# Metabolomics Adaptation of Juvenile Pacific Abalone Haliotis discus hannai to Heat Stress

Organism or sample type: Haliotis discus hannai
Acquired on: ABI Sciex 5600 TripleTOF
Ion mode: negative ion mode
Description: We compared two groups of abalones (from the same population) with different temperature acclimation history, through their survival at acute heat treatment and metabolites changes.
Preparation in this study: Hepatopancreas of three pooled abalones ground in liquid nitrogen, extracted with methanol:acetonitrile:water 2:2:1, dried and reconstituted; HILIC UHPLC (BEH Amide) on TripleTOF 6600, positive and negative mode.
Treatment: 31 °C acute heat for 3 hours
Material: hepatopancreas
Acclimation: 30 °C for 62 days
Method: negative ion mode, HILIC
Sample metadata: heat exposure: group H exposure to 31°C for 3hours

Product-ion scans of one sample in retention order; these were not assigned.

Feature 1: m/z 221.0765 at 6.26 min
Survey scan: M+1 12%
- Main peaks, above 25% of base peak: 59.0147,71.0141,83.0157,87.0088,95.0502,101.0258,41.0065,43.0194,55.0212,73.0259,78.9215,88.9955,113.0238,42.0006

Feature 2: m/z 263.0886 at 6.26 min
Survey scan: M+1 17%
- Main peaks, above 25% of base peak: 59.0169,87.0114,85.0277,99.0063,124.0054
- Other peaks, below 25%: 89.0154,100.0381,157.0036,201.0405,222.9807,43.0213,71.0117,72.9899,74.0273

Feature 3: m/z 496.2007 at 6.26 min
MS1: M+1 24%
- Main peaks, above 25% of base peak: 154.0611
- Other peaks, below 25%: 101.0202,89.0246,161.0422,221.0668,71.0129,73.0295,119.0359,143.0360,179.0573,214.0465,72.0099,87.0049,93.0374

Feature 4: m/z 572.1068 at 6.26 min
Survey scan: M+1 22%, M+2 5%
- Main peaks, above 25% of base peak: 304.9781,408.0125,346.0574,328.0430,78.9602
- Other peaks, below 25%: 272.9626,154.0628,214.0527,96.9711,119.9792,158.9235,174.9794,207.0020,230.1065

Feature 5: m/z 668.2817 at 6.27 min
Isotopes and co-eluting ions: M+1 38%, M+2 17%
- Main peaks, above 25% of base peak: 214.0547,572.0685,396.1019
- Other peaks, below 25%: 326.1901,346.0443,408.0040,175.0352,227.0957,304.9855,325.0693,447.1533,140.0068,184.0694,190.0641

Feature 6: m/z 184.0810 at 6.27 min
- Main peaks, above 25% of base peak: 41.9997,81.9577,96.9601

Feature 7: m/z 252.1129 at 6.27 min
- Main peaks, above 25% of base peak: 79.9574,106.9814,74.9929,80.9671,144.1087,188.1414,189.9906
- Other peaks, below 25%: 123.9992,186.1248,82.9453,121.0499,137.0495,139.0027,142.0546

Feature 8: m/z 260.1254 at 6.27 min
- Main peaks, above 25% of base peak: 83.0516,86.0598,59.0148,67.0551,68.0519,100.0761,112.0474,114.0586,116.0786,144.0648,154.1204,252.0894,42.0042,60.9915

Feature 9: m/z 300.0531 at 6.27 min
- Main peaks, above 25% of base peak: 124.0039
- Other peaks, below 25%: 72.9911,79.9586,166.0183,171.0148,208.0264,61.9877,80.9671,85.0239,101.0273,113.0254,130.0362,136.0052,145.0600

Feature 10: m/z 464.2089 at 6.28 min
- Main peaks, above 25% of base peak: 74.0261,113.0209,167.0520,226.1037,256.0924,420.1631,72.9911,118.0522,124.0023,130.0923,149.0322,175.0167,212.1040,288.9624

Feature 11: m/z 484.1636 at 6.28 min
- Main peaks, above 25% of base peak: 214.0445
- Other peaks, below 25%: 304.0782,422.1097,59.0115,61.9888,140.0118,140.9863,142.0077,146.0519,168.0124,364.0706,402.0029,404.1104,420.1487

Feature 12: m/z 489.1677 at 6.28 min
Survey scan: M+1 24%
- Main peaks, above 25% of base peak: 147.0301,146.0434,129.0206
- Other peaks, below 25%: 102.0582,128.0328,103.0387,249.0574
